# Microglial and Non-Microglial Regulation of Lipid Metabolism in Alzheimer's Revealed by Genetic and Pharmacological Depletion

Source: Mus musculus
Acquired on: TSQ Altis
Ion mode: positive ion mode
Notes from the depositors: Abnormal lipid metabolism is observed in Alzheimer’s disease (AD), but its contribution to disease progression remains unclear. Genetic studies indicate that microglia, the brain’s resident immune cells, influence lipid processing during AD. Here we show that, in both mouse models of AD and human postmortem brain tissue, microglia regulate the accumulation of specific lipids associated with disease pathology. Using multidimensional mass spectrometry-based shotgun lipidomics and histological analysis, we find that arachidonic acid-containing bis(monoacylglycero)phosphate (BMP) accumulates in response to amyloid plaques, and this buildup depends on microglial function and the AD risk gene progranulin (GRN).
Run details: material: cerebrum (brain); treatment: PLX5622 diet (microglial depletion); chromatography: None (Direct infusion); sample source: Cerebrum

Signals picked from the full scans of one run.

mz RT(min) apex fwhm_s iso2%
647.2 0.68 3.6e5 275 -
923.5 0.68 3.5e5 271 -
926.7 0.68 3.5e5 286 -
909.5 0.68 3.4e5 295 -
715.5 0.68 3.4e5 320 -
897.7 0.70 4.6e5 318 -
847.1 0.70 3.4e5 8 -
912.2 0.72 3.4e5 261 -
690.7 0.72 3.4e5 266 -
888.4 0.73 3.8e5 9 -
826.6 0.75 7.4e5 288 -
824.2 0.75 4.3e5 8 -
970.2 0.75 3.9e5 10 -
659.5 0.77 3.5e5 340 -
935.3 0.78 4.1e5 261 -
919.4 0.80 4.6e5 261 -
750.8 0.80 4.1e5 7 -
874.6 0.80 3.5e5 265 -
561.2 0.80 3.5e5 14 -
727.6 0.82 4.0e5 266 -
731.6 0.83 7.9e5 361 -
869.6 0.83 4.9e5 295 -
691.2 0.83 4.7e5 265 -
688.5 0.85 3.6e5 10 -
870.1 0.85 3.6e5 253 -
934.3 0.85 3.5e5 291 -
579.2 0.87 4.1e5 18 -
897.9 0.87 4.0e5 10 -
902.4 0.87 3.4e5 263 -
674.9 0.89 8.9e5 11 -
962.6 0.89 3.8e5 284 -
887.2 0.89 3.7e5 7 -
883.9 0.89 3.5e5 8 -
984.6 0.90 3.5e5 306 -
958.7 0.90 3.5e5 265 -
828.5 0.92 1.3e6 11 -
729.6 0.92 4.8e5 256 -
570.7 0.92 3.4e5 10 -
885.2 0.94 4.0e5 265 -
853.8 0.94 3.7e5 7 -
901.6 0.95 3.8e5 290 -
894.1 0.95 3.6e5 263 -
746.7 0.97 1.3e6 262 -
899.0 0.97 3.7e5 13 -
688.9 0.99 3.4e5 275 -
894.6 1.00 3.9e5 289 -
687.8 1.00 3.5e5 250 -
828.6 5.02 6.4e5 250 -
914.1 5.02 5.1e5 261 -
971.4 5.02 4.6e5 266 -
824.1 5.02 4.1e5 250 -
750.6 5.05 7.9e5 254 -
899.5 5.08 5.0e5 247 -
912.6 5.08 3.7e5 5 -
898.1 5.14 3.7e5 5 -
721.5 5.14 3.7e5 268 -
748.8 5.16 7.1e5 6 -
907.3 5.16 4.1e5 23 -
860.4 5.18 7.6e5 262 -
711.5 5.18 6.7e5 300 -
859.6 5.18 4.2e5 42 -
870.9 5.18 3.7e5 8 -
913.8 5.20 6.6e5 56 -
911.5 5.20 5.0e5 14 -
922.2 5.21 3.4e5 11 -
603.4 5.24 5.4e5 23 -
916.0 5.25 3.8e5 9 -
715.8 5.29 3.5e5 6 -
674.7 5.36 5.9e5 6 -
914.2 5.37 5.2e5 14 -
826.9 5.37 3.8e5 12 -
631.3 5.37 3.6e5 6 -
601.0 5.38 3.8e5 19 -
897.4 5.40 4.0e5 8 -
912.8 5.40 3.8e5 6 -
749.6 5.41 7.6e5 7 -
915.7 5.41 3.4e5 16 -
722.1 5.42 7.9e5 4 -
651.6 5.44 3.5e5 282 -
858.4 5.45 3.8e5 16 -
624.5 5.46 4.0e5 70 -
691.4 5.50 4.3e5 47 -
868.6 5.50 4.0e5 34 -
688.3 5.52 3.5e5 27 -
828.3 5.54 5.6e5 12 -
892.6 5.54 3.7e5 34 -
689.1 5.56 3.9e5 11 -
690.5 5.56 3.4e5 34 -
926.5 5.57 3.5e5 45 -
721.5 5.58 3.9e5 18 -
777.7 5.60 8.9e5 5 -
974.6 5.61 3.4e5 22 -
822.2 5.62 8.8e5 12 -
898.8 5.62 3.9e5 4 -
888.6 5.62 3.9e5 337 -
651.4 5.62 3.8e5 14 -
940.7 5.62 3.5e5 20 -
871.3 5.62 3.4e5 6 -
718.2 5.64 3.7e5 34 -
728.0 5.64 3.5e5 28 -
897.9 5.66 4.3e5 14 -
878.5 5.66 3.7e5 66 -
901.6 5.66 3.5e5 45 -
704.0 5.68 4.2e5 6 -
879.6 5.68 3.8e5 28 -
885.5 5.68 3.6e5 47 -
887.3 5.68 3.5e5 5 -
615.5 5.69 3.4e5 42 -
745.4 5.70 4.8e5 41 -
710.5 5.72 1.1e6 20 -
874.6 5.73 3.6e5 19 -
872.0 5.73 3.4e5 15 -
888.3 5.76 3.5e5 8 -
913.0 5.77 3.6e5 10 -
667.5 5.77 3.5e5 51 -
746.7 5.78 1.4e6 6 -
882.2 5.78 3.4e5 29 -
629.6 5.81 4.4e5 50 -
822.4 5.82 9.4e5 10 -
750.9 5.85 5.1e5 30 -
830.4 5.85 5.0e5 5 -
971.1 5.85 3.4e5 10 -
651.3 5.86 4.1e5 10 -
897.1 5.86 3.4e5 10 -
717.4 5.88 3.4e5 10 -
824.3 5.89 5.5e5 8 -
745.6 5.89 4.8e5 45 -
688.7 5.89 3.9e5 43 -
730.2 5.91 5.4e5 6 -
707.2 5.91 4.4e5 13 -
629.3 5.91 3.5e5 11 -
858.0 5.92 3.4e5 6 -
876.6 5.95 3.6e5 29 -
751.2 5.99 5.0e5 8 -
972.3 6.00 3.5e5 21 -
866.6 6.01 4.9e5 106 -
601.2 6.01 4.7e5 5 -
984.5 6.01 3.4e5 22 -
822.6 6.04 8.5e5 52 -
723.4 6.05 1.5e6 6 -
913.7 6.05 6.0e5 15 -
637.4 6.05 3.6e5 48 -
748.9 6.07 6.3e5 8 -
865.5 6.07 4.0e5 73 -
719.6 6.07 3.4e5 355 -
601.5 6.08 4.5e5 9 -
894.6 6.08 3.6e5 17 -
729.6 6.08 3.4e5 26 -
750.7 6.11 8.3e5 16 -
716.5 6.11 3.9e5 51 -
731.2 6.12 5.4e5 17 -
645.5 6.13 4.1e5 38 -
898.3 6.15 4.1e5 6 -
910.4 6.15 3.9e5 9 -
687.4 6.16 4.3e5 21 -
869.6 6.17 3.9e5 55 -
913.3 6.19 4.1e5 12 -
870.0 6.19 3.8e5 18 -
691.2 6.20 4.7e5 64 -
846.9 6.20 3.7e5 6 -
844.7 6.21 5.6e5 6 -
864.8 6.21 4.2e5 11 -
721.5 6.21 3.8e5 18 -
880.6 6.21 3.8e5 83 -
629.2 6.21 3.6e5 6 -
746.4 6.23 1.3e6 40 -
713.8 6.25 3.5e5 6 -
689.5 6.27 3.7e5 18 -
896.5 6.28 4.6e5 72 -
717.5 6.28 4.1e5 42 -
689.0 6.28 4.0e5 75 -
889.7 6.29 3.4e5 12 -
711.0 6.32 6.5e5 10 -
721.6 6.32 3.6e5 18 -
888.2 6.32 3.4e5 17 -
871.4 6.35 3.7e5 6 -
884.7 6.35 3.5e5 29 -
915.8 6.37 3.7e5 67 -
669.6 6.39 3.5e5 11 -
748.7 6.43 8.0e5 14 -
852.6 6.44 5.0e5 103 -
826.2 6.49 4.8e5 6 -
730.1 6.53 4.7e5 8 -
745.0 6.53 4.2e5 14 -
718.2 6.53 3.5e5 24 -
676.6 6.56 4.3e5 6 -
825.8 6.57 4.5e5 18 -
746.8 6.61 8.8e5 14 -
674.8 6.61 6.3e5 8 -
869.9 6.61 3.8e5 8 -
916.0 6.63 3.6e5 16 -
651.1 6.64 3.5e5 9 -
751.7 6.65 6.2e5 17 -
623.4 6.65 5.0e5 18 -
629.3 6.65 3.5e5 6 -
605.3 6.67 3.5e5 11 -
717.6 6.68 4.1e5 9 -
846.4 6.69 5.3e5 8 -
829.0 6.72 4.2e5 10 -
882.8 6.72 3.8e5 18 -
882.3 6.73 3.9e5 14 -
962.7 6.73 3.4e5 18 -
868.4 6.75 4.0e5 13 -
601.0 6.76 4.0e5 8 -
824.9 6.76 3.8e5 12 -
870.3 6.76 3.8e5 10 -
718.0 6.77 3.5e5 15 -
905.1 6.77 3.4e5 6 -
645.6 6.79 4.5e5 47 -
824.2 6.81 4.8e5 17 -
884.5 6.81 4.7e5 18 -
730.3 6.85 6.3e5 7 -
704.1 6.88 3.7e5 6 -
888.5 6.92 3.8e5 24 -
688.3 6.92 3.6e5 139 -
637.0 6.92 3.4e5 8 -
704.7 6.95 4.6e5 9 -
727.4 6.96 4.2e5 15 -
690.7 9.02 5.0e5 127 -
717.5 9.02 4.8e5 139 -
605.5 9.02 4.0e5 147 -
969.9 9.02 3.9e5 155 -
826.5 9.04 8.6e5 143 -
823.0 9.04 6.1e5 137 -
651.5 9.04 5.3e5 136 -
873.6 9.04 4.8e5 184 -
706.5 9.04 4.2e5 143 -
575.4 9.04 4.2e5 7 -
920.8 9.04 4.1e5 133 -
524.1 9.04 4.0e5 56 -
908.1 9.04 3.8e5 127 -
953.9 9.04 3.5e5 129 -
509.2 9.07 8.1e5 22 -
720.2 9.07 5.4e5 131 -
902.5 9.07 4.9e5 146 -
895.0 9.07 4.7e5 145 -
567.4 9.07 4.7e5 14 -
937.8 9.07 4.5e5 142 -
469.1 9.07 4.4e5 60 -
982.3 9.07 4.3e5 130 -
609.4 9.07 4.2e5 139 -
488.1 9.07 4.0e5 12 -
904.6 9.07 3.9e5 153 -
596.4 9.07 3.9e5 21 -
984.8 9.07 3.9e5 10 -
619.0 9.07 3.8e5 129 -
591.1 9.07 3.7e5 13 -
672.2 9.07 3.4e5 131 -
778.7 9.09 1.2e6 128 -
750.7 9.09 1.2e6 132 -
845.6 9.09 6.5e5 159 -
857.6 9.09 6.3e5 359 -
884.4 9.09 4.6e5 132 -
716.1 9.09 4.5e5 136 -
980.6 9.09 4.4e5 343 -
703.6 9.09 4.2e5 142 -
968.6 9.09 4.1e5 136 -
990.7 9.09 4.0e5 158 -
963.4 9.09 3.9e5 136 -
478.2 9.09 3.9e5 60 -
563.4 9.09 3.7e5 10 -
645.9 9.09 3.6e5 130 -
995.8 9.09 3.4e5 141 -
658.4 9.09 3.4e5 139 -
868.6 9.11 6.6e5 168 -
691.6 9.11 6.1e5 136 -
629.4 9.11 6.0e5 155 -
886.6 9.11 5.7e5 142 -
892.5 9.11 5.2e5 306 -
971.3 9.11 4.5e5 155 -
622.5 9.11 4.4e5 149 -
947.2 9.11 4.3e5 132 -
617.4 9.11 4.2e5 138 -
597.4 9.11 4.2e5 14 -
630.6 9.11 4.0e5 166 -
976.6 9.11 3.9e5 140 -
611.5 9.11 3.8e5 132 -
961.7 9.11 3.6e5 139 -
988.8 9.11 3.5e5 143 -
649.3 9.11 3.4e5 141 -
664.9 9.11 3.4e5 132 -
377.2 9.13 2.9e6 60 -
364.3 9.13 1.6e6 60 -
827.6 9.13 6.4e5 23 -
924.6 9.13 5.0e5 153 -
895.4 9.13 5.0e5 316 -
938.5 9.13 4.6e5 155 -
993.6 9.13 4.4e5 144 -
908.5 9.13 4.2e5 163 -
641.4 9.13 3.8e5 134 -
639.7 9.13 3.7e5 132 -
983.4 9.13 3.7e5 139 -
635.6 9.13 3.4e5 140 -
677.4 9.15 5.0e5 134 -
903.6 9.15 4.5e5 159 -
936.5 9.15 4.3e5 134 -
931.6 9.15 4.2e5 157 -
371.1 9.15 3.9e5 60 -
997.6 9.15 3.8e5 134 -
996.6 9.15 3.7e5 142 -
949.3 9.15 3.6e5 139 -
546.4 9.15 3.4e5 23 -
746.6 9.17 1.9e6 134 -
397.2 9.17 9.9e5 60 -
914.0 9.17 8.4e5 133 -
872.7 9.17 5.0e5 140 -
353.1 9.17 4.5e5 60 -
962.6 9.17 4.5e5 337 -
376.2 9.17 4.3e5 60 -
974.5 9.17 4.2e5 180 -
703.3 9.17 4.2e5 139 -
619.4 9.17 4.2e5 327 -
483.2 9.17 4.0e5 59 -
569.6 9.17 3.9e5 16 -
992.7 9.17 3.9e5 140 -
983.6 9.17 3.8e5 18 -
534.4 9.17 3.5e5 7 -
577.4 9.17 3.5e5 12 -
393.2 9.20 1.2e6 60 -
623.4 9.20 7.2e5 349 -
631.6 9.20 6.5e5 165 -
595.1 9.20 6.4e5 27 -
852.3 9.20 5.9e5 18 -
651.2 9.20 5.7e5 39 -
866.7 9.20 5.7e5 143 -
537.1 9.20 4.9e5 16 -
643.3 9.20 4.3e5 135 -
627.5 9.20 3.8e5 136 -
911.3 9.20 3.7e5 16 -
663.5 9.20 3.6e5 134 -
572.9 9.20 3.6e5 18 -
991.4 9.20 3.5e5 8 -
967.8 9.20 3.4e5 150 -
378.2 9.22 6.4e5 60 -
867.6 9.22 5.3e5 336 -
689.4 9.22 5.0e5 147 -
934.5 9.22 4.9e5 156 -
929.5 9.22 4.6e5 155 -
667.1 9.22 4.6e5 10 -
652.5 9.22 4.6e5 225 -
921.6 9.22 4.5e5 334 -
952.7 9.22 4.3e5 135 -
957.5 9.22 4.3e5 142 -
583.2 9.22 3.8e5 14 -
545.5 9.22 3.7e5 9 -
569.2 9.22 3.6e5 14 -
967.1 9.22 3.6e5 140 -
559.7 9.22 3.5e5 16 -
778.6 9.24 1.3e6 12 -
730.5 9.24 9.6e5 139 -
896.7 9.24 6.8e5 147 -
942.6 9.24 5.4e5 150 -
970.5 9.24 5.2e5 303 -
367.1 9.24 5.1e5 60 -
940.8 9.24 4.7e5 139 -
565.5 9.24 4.7e5 9 -
426.2 9.24 4.2e5 60 -
597.9 9.24 3.6e5 14 -
908.8 9.24 3.5e5 9 -
956.9 9.24 3.4e5 13 -
465.2 9.26 1.0e6 60 -
717.5 9.26 6.0e5 27 -
417.2 9.26 5.0e5 60 -
719.6 9.26 5.0e5 345 -
435.2 9.26 4.4e5 60 -
932.2 9.26 4.1e5 9 -
613.3 9.26 4.0e5 156 -
639.2 9.26 4.0e5 145 -
992.4 9.26 4.0e5 18 -
471.1 9.26 3.5e5 26 -
745.6 9.28 7.1e5 154 -
463.2 9.28 6.0e5 60 -
952.3 9.28 4.7e5 141 -
906.6 9.28 4.5e5 142 -
625.4 9.28 4.5e5 145 -
729.3 9.28 4.5e5 184 -
616.9 9.28 4.1e5 8 -
947.7 9.28 4.1e5 163 -
587.4 9.28 4.0e5 43 -
998.0 9.28 3.8e5 27 -
826.5 9.31 9.3e5 16 -
745.2 9.31 4.4e5 14 -
638.5 9.31 4.2e5 9 -
720.5 9.31 4.2e5 143 -
986.6 9.31 4.1e5 200 -
956.7 9.31 3.9e5 172 -
648.5 9.31 3.7e5 192 -
600.1 9.33 6.5e5 182 -
718.6 9.33 4.8e5 169 -
707.1 9.33 4.8e5 14 -
940.6 9.33 4.4e5 157 -
686.4 9.33 4.3e5 156 -
554.4 9.33 4.1e5 49 -
552.3 9.33 4.0e5 43 -
563.2 9.33 4.0e5 25 -
559.3 9.33 3.6e5 13 -
576.4 9.33 3.5e5 21 -
544.2 9.33 3.4e5 168 -
954.1 9.33 3.4e5 12 -
365.2 9.35 3.0e6 60 -
